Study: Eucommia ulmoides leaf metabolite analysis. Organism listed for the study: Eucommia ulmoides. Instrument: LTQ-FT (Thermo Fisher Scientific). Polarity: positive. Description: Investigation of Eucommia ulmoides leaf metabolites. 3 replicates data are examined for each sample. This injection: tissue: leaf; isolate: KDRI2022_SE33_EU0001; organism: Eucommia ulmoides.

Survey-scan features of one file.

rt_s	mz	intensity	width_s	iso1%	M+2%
2164	673.380	2.2e4	9	-	-
2164	611.288	2.0e4	25	-	-
2164	380.022	1.7e4	31	-	-
2164	880.462	1.5e4	10	-	-
2164	311.995	1.5e4	36	-	-
2164	1123.647	1.4e4	43	-	-
2166	551.176	7.3e4	8	-	-
2166	439.241	4.7e4	8	-	-
2166	459.223	3.5e4	10	-	-
2166	280.131	3.0e4	11	-	-
2166	882.460	1.5e4	12	118	-
2166	461.222	1.5e4	7	-	-
2166	304.641	1.4e4	39	-	-
2166	523.207	1.3e4	14	-	-
2166	309.991	1.3e4	27	-	-
2169	610.275	1.3e4	32	-	-
2171	997.257	4.3e4	15	39	-
2171	866.480	3.6e4	16	-	-
2171	885.416	3.4e4	12	-	-
2171	663.335	2.9e4	16	73	-
2171	885.450	2.8e4	12	-	-
2171	871.434	2.3e4	21	-	-
2171	880.496	1.8e4	12	69	-
2173	447.207	2.8e4	9	-	-
2173	871.401	2.5e4	16	-	-
2173	509.191	1.9e4	20	-	-
2173	1014.471	1.6e4	15	-	-
2175	471.221	2.6e4	14	-	-
2175	690.407	2.3e4	20	-	-
2175	493.316	2.2e4	20	-	-
2175	709.192	1.6e4	17	-	-
2175	687.396	1.4e4	10	-	-
2177	309.999	3.5e4	16	-	-
2177	527.247	3.4e4	8	-	-
2177	522.291	2.3e4	25	-	-
2179	498.255	4.2e4	8	-	-
2179	503.210	4.2e4	12	-	-
2181	461.156	4.1e4	14	-	-
2183	964.433	2.0e4	24	57	-
2185	465.118	3.6e4	10	32	-
